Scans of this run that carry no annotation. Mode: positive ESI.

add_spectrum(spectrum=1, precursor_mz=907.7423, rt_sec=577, mz=[59.063, 403.355, 445.369, 463.377, 822.662, 847.587, 863.634, 863.672, 889.753, 890.744, 890.811, 907.745], abundance=[3, 1, 1, 1, 41, 2, 2, 1, 1, 1, 1, 100])

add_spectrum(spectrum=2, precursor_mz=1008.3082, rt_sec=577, mz=[821.671, 871.647, 948.527, 948.660, 990.902], abundance=[47, 24, 25, 100, 77])

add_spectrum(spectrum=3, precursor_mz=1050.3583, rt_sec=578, mz=[88.114, 102.126, 184.071, 793.647, 795.633, 797.634, 822.656, 822.683, 846.642, 921.685, 937.553, 937.573, 965.549, 965.694, 985.515, 997.656, 997.685, 1006.587, 1032.897, 1050.349], abundance=[23, 1, 10, 2, 2, 3, 7, 1, 2, 2, 5, 1, 2, 2, 1, 1, 3, 4, 1, 100])

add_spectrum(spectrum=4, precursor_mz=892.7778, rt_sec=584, mz=[201.164, 203.180, 261.221, 267.211, 269.227, 285.221, 287.237, 311.257, 335.259, 337.274, 545.454, 547.472, 571.472, 573.487, 575.505, 577.519, 579.531, 591.499, 593.462, 593.513, 595.471, 597.487, 599.501, 601.518, 619.471, 619.528, 621.487, 623.503, 647.502, 827.657, 857.700, 875.712, 889.883], abundance=[4, 3, 3, 4, 3, 7, 4, 12, 4, 8, 5, 36, 56, 100, 3, 7, 3, 5, 6, 10, 29, 41, 11, 5, 5, 15, 37, 8, 4, 3, 10, 55, 4])

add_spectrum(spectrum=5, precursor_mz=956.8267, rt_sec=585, mz=[88.113, 599.517, 603.544, 605.557, 655.509, 745.612, 772.651, 794.796, 871.681, 873.683, 874.703, 874.759, 898.694, 921.719, 921.751, 939.799, 956.819], abundance=[7, 1, 1, 1, 1, 1, 1, 1, 4, 2, 24, 1, 3, 1, 1, 1, 100])

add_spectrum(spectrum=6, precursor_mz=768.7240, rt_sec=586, mz=[265.253, 266.255, 466.404, 467.408, 468.413, 469.416, 493.425, 494.428, 495.433, 496.443, 497.447, 521.456, 522.459, 523.463, 524.477, 525.478, 549.488, 550.491, 551.495, 552.504, 553.509, 577.518, 578.522, 579.526, 751.673, 766.242], abundance=[2, 2, 2, 32, 73, 80, 30, 90, 100, 35, 33, 14, 56, 69, 10, 12, 16, 63, 92, 3, 3, 9, 41, 74, 9, 2])

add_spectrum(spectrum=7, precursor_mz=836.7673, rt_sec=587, mz=[88.076, 88.113, 521.461, 523.471, 532.750, 537.451, 549.487, 551.501, 563.465, 575.491, 577.518, 579.525, 605.550, 819.696, 834.095, 836.763], abundance=[1, 26, 1, 2, 1, 1, 8, 3, 1, 1, 19, 1, 3, 2, 1, 100])

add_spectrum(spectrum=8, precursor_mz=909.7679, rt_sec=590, mz=[59.063, 355.072, 612.500, 824.679, 873.640, 892.733, 899.708, 909.764], abundance=[5, 1, 1, 16, 1, 1, 3, 100])

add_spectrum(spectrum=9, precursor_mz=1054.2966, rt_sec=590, mz=[147.064, 207.032, 221.083, 266.999, 281.050, 295.102, 341.018, 355.069, 369.120, 415.036, 429.088, 489.050, 503.106, 577.124, 1021.235, 1037.270, 1050.934, 1054.293], abundance=[1, 1, 5, 1, 8, 2, 3, 17, 1, 2, 10, 1, 9, 3, 1, 4, 1, 100])

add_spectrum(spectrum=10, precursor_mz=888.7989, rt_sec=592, mz=[88.075, 88.114, 339.292, 573.488, 575.504, 577.520, 589.480, 591.497, 601.520, 603.533, 615.499, 871.739, 885.954, 888.792], abundance=[1, 30, 1, 2, 24, 27, 2, 1, 23, 10, 2, 10, 1, 100])

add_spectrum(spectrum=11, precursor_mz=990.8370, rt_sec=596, mz=[88.114, 575.497, 601.513, 679.566, 930.685, 973.781, 990.843], abundance=[12, 1, 2, 1, 1, 1, 100])

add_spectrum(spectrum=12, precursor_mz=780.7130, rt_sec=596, mz=[285.243, 313.275, 467.409, 475.330, 479.409, 481.423, 493.425, 495.441, 507.441, 509.455, 521.458, 523.471, 535.471, 537.487, 549.490, 551.505, 563.505, 565.522, 577.523, 579.536, 591.536, 605.547, 721.479, 745.627, 763.619, 763.689, 780.706], abundance=[1, 1, 1, 1, 3, 17, 6, 7, 19, 7, 12, 8, 9, 4, 2, 1, 14, 2, 5, 1, 4, 1, 1, 3, 1, 1, 100])

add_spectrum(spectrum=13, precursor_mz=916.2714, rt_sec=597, mz=[88.113, 277.220, 355.066, 356.070, 371.102, 429.093, 445.122, 601.518, 602.521, 603.534, 604.538, 605.543, 615.499, 616.505, 897.784, 898.759, 899.748, 916.269], abundance=[7, 3, 4, 2, 3, 3, 4, 3, 4, 50, 100, 15, 2, 5, 3, 18, 4, 10])

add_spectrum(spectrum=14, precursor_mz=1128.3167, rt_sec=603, mz=[207.033, 221.084, 281.050, 295.104, 341.017, 355.070, 369.122, 415.036, 429.089, 503.108, 577.126, 651.145, 1111.279, 1124.705, 1128.313], abundance=[1, 3, 4, 2, 2, 11, 1, 1, 12, 5, 1, 1, 4, 1, 100])

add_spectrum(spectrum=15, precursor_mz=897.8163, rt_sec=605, mz=[203.179, 243.210, 261.221, 269.226, 270.229, 287.236, 288.239, 311.258, 313.271, 314.270, 337.273, 338.277, 339.289, 340.291, 549.485, 550.490, 573.486, 574.490, 575.501, 576.505, 597.486, 598.489, 599.502, 600.505, 601.517, 602.520, 603.532, 604.536, 623.501, 624.505, 625.517, 626.521, 652.535, 862.733, 880.744, 894.905], abundance=[5, 3, 5, 5, 3, 8, 5, 4, 6, 3, 7, 4, 8, 6, 9, 14, 8, 14, 59, 90, 32, 60, 35, 66, 35, 65, 9, 17, 16, 36, 11, 26, 7, 14, 100, 6])

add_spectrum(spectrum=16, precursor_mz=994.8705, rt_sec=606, mz=[88.113, 116.143, 429.373, 430.381, 445.368, 446.377, 517.484, 533.480, 907.745], abundance=[19, 6, 100, 20, 24, 2, 7, 3, 3])

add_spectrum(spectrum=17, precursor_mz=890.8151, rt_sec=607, mz=[88.113, 575.505, 577.519, 579.534, 591.501, 603.533, 605.549, 617.513, 830.737, 873.750, 887.980, 890.806], abundance=[19, 3, 22, 9, 1, 4, 1, 1, 1, 5, 1, 100])

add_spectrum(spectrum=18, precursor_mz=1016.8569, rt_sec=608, mz=[88.112, 100.111, 187.107, 547.483, 549.489, 550.493, 574.470, 575.501, 575.513, 576.489, 601.519, 625.517, 627.531, 701.452, 703.447, 852.688, 852.708, 852.738, 873.772, 877.729, 929.743, 956.677, 956.718, 957.663, 957.703, 981.867, 999.685, 999.787, 1016.865], abundance=[14, 1, 1, 1, 2, 1, 1, 2, 2, 1, 1, 2, 2, 1, 1, 1, 1, 3, 1, 2, 1, 2, 8, 1, 2, 1, 23, 3, 100])

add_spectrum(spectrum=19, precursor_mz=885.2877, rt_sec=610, mz=[264.267, 339.294, 561.496, 563.499, 564.508, 575.499, 576.526, 577.513, 579.816, 579.839, 580.829, 581.831, 585.485, 586.483, 586.590, 587.500, 588.509, 589.515, 590.516, 597.469, 597.494, 598.486, 599.501, 600.494, 611.499, 612.886, 613.894, 625.515, 866.830, 866.875, 867.749, 867.820, 867.853, 868.747, 877.719, 885.289], abundance=[4, 2, 2, 13, 4, 5, 1, 2, 1, 2, 36, 18, 3, 2, 3, 6, 4, 7, 5, 2, 2, 2, 3, 2, 2, 20, 10, 3, 15, 1, 5, 3, 2, 4, 11, 100])

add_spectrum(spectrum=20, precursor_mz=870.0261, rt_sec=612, mz=[88.116, 263.249, 264.261, 573.490, 587.609, 589.588, 599.500, 601.514, 852.700, 855.750], abundance=[34, 48, 16, 23, 24, 71, 48, 12, 43, 100])

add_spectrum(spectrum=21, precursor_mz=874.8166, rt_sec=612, mz=[261.221, 262.225, 263.234, 264.239, 313.273, 314.277, 339.287, 340.293, 573.486, 574.490, 575.496, 576.503, 577.507, 578.519, 579.523, 599.502, 600.504, 601.507, 602.521, 603.523, 604.534, 605.540, 839.737, 856.743, 857.746, 871.975], abundance=[5, 4, 5, 3, 3, 3, 3, 2, 13, 38, 100, 78, 82, 39, 41, 25, 71, 79, 16, 21, 2, 3, 14, 3, 83, 5])

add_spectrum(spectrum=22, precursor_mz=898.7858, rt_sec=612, mz=[245.225, 261.220, 263.236, 265.251, 317.246, 319.262, 337.273, 339.288, 525.464, 543.474, 573.484, 575.500, 599.498, 601.513, 603.116, 603.527, 617.510, 625.515, 627.532, 863.745, 881.753, 895.914, 898.779], abundance=[4, 7, 10, 5, 2, 3, 6, 10, 3, 2, 2, 14, 84, 95, 3, 55, 3, 12, 5, 19, 100, 7, 93])

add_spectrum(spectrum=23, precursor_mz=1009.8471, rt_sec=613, mz=[102.129, 103.132, 129.102, 445.365, 446.367, 892.831, 903.742, 908.736, 908.768, 918.853, 927.739], abundance=[37, 6, 6, 9, 6, 4, 5, 3, 3, 2, 100])

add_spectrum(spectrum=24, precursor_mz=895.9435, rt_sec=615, mz=[88.114, 89.116, 116.144, 117.147, 576.512, 577.517, 578.524, 579.525, 580.531, 592.832, 595.842, 597.487, 598.591, 608.548, 608.865, 827.711, 830.665, 860.702, 878.723, 878.835], abundance=[100, 28, 28, 6, 5, 5, 10, 13, 13, 9, 5, 8, 15, 5, 5, 20, 11, 8, 13, 6])

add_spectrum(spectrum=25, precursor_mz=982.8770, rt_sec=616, mz=[88.113, 100.114, 102.129, 965.733, 982.872], abundance=[1, 1, 22, 1, 100])

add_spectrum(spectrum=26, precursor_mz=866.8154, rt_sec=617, mz=[59.063, 88.113, 524.473, 549.492, 550.489, 551.505, 577.523, 578.520, 579.535, 584.470, 806.727, 866.808], abundance=[1, 21, 1, 1, 1, 1, 1, 1, 1, 1, 1, 100])

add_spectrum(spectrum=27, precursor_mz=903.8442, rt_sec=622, mz=[265.250, 601.518, 602.522, 603.525, 604.530, 605.541, 606.544, 868.770, 886.784, 900.921], abundance=[2, 15, 58, 100, 98, 54, 43, 4, 32, 2])

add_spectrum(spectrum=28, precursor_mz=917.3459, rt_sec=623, mz=[611.879, 612.883, 613.890, 614.895, 914.415, 917.342], abundance=[21, 100, 76, 14, 2, 96])

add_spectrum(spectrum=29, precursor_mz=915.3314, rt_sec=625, mz=[609.863, 610.872, 611.879, 612.885, 613.891, 614.896, 896.867, 905.750, 915.331], abundance=[4, 37, 40, 25, 9, 1, 1, 1, 100])

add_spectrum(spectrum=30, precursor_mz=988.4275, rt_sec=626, mz=[88.113, 89.116, 102.128, 905.752, 906.758, 907.523, 928.730, 985.276, 988.429], abundance=[12, 1, 1, 2, 17, 1, 1, 1, 100])

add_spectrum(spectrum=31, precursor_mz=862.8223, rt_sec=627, mz=[263.236, 265.252, 313.274, 339.289, 549.488, 551.502, 561.488, 563.501, 565.518, 575.502, 577.517, 589.517, 591.533, 603.533, 617.549, 845.759, 860.027], abundance=[3, 3, 2, 2, 5, 3, 14, 100, 62, 63, 67, 89, 20, 60, 2, 11, 4])

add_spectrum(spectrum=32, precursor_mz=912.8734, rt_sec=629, mz=[203.180, 262.252, 264.268, 269.227, 287.238, 313.269, 327.288, 339.290, 551.503, 565.518, 589.516, 591.533, 593.551, 599.502, 601.515, 603.532, 611.502, 612.610, 613.517, 614.623, 615.534, 617.548, 625.518, 627.533, 628.598, 630.618, 632.630, 639.532, 830.725, 894.859, 895.773], abundance=[6, 4, 13, 6, 12, 3, 5, 4, 4, 23, 5, 100, 5, 17, 7, 4, 10, 3, 24, 14, 19, 5, 26, 10, 6, 39, 55, 11, 13, 73, 35])

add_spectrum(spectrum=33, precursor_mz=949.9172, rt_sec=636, mz=[88.113, 89.117, 102.129, 103.130, 579.534, 604.524, 612.882, 613.890, 614.880, 644.936, 645.948, 646.957, 650.522, 665.446, 931.857], abundance=[46, 16, 27, 3, 3, 3, 19, 46, 4, 37, 100, 9, 5, 3, 4])

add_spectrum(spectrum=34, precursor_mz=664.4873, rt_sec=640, mz=[102.127, 147.120, 175.146, 189.154, 203.184, 215.180, 233.223, 247.232, 287.281, 367.341, 369.350, 496.271, 552.325, 552.343, 608.397, 629.514, 629.546, 646.562, 647.535, 647.577], abundance=[3, 3, 3, 3, 3, 4, 3, 3, 3, 4, 100, 2, 2, 3, 3, 7, 6, 3, 5, 7])

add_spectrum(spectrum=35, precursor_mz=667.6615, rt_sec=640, mz=[135.117, 147.117, 149.132, 161.133, 162.136, 175.148, 189.164, 203.179, 215.179, 233.226, 243.211, 244.214, 257.226, 259.242, 287.273, 288.276, 369.351, 370.354, 650.596], abundance=[4, 5, 2, 5, 2, 3, 2, 2, 2, 3, 4, 3, 2, 3, 2, 2, 90, 100, 2])

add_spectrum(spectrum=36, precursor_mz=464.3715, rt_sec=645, mz=[74.098, 88.114, 102.129, 341.022, 343.018, 363.253, 429.303, 447.122, 447.353, 464.373], abundance=[82, 10, 4, 2, 3, 3, 2, 4, 3, 100])

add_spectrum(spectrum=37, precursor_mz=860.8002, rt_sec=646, mz=[537.522, 559.500, 561.523, 563.538, 565.557, 573.488, 575.502, 587.540, 589.552, 601.519, 603.539, 759.596, 843.780, 857.754, 860.792], abundance=[2, 1, 24, 44, 6, 2, 7, 36, 5, 6, 1, 1, 16, 1, 100])

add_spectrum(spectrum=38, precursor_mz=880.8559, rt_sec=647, mz=[551.503, 577.519, 578.523, 579.527, 580.538, 581.540, 605.552, 606.554, 607.559, 863.798, 878.000], abundance=[23, 22, 70, 86, 67, 70, 20, 65, 100, 4, 3])

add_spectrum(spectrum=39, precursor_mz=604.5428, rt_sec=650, mz=[88.114, 89.119, 95.087, 149.133, 177.123, 247.243, 252.262, 253.272, 254.262, 604.539], abundance=[4, 2, 2, 1, 1, 1, 1, 5, 2, 100])

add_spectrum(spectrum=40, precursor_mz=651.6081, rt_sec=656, mz=[81.071, 135.114, 147.116, 161.129, 163.147, 189.161, 193.197, 201.164, 203.178, 207.209, 219.209, 229.194, 243.211, 257.227, 259.241, 273.258, 287.275, 301.286, 313.292, 349.313, 363.325, 369.350, 375.327, 389.342, 564.407, 633.637, 634.692, 651.604], abundance=[2, 1, 1, 1, 1, 1, 1, 1, 1, 1, 1, 1, 1, 1, 1, 1, 1, 1, 1, 2, 18, 28, 5, 1, 1, 1, 1, 100])

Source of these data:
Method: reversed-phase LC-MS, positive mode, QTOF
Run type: pooled QC
Dataset: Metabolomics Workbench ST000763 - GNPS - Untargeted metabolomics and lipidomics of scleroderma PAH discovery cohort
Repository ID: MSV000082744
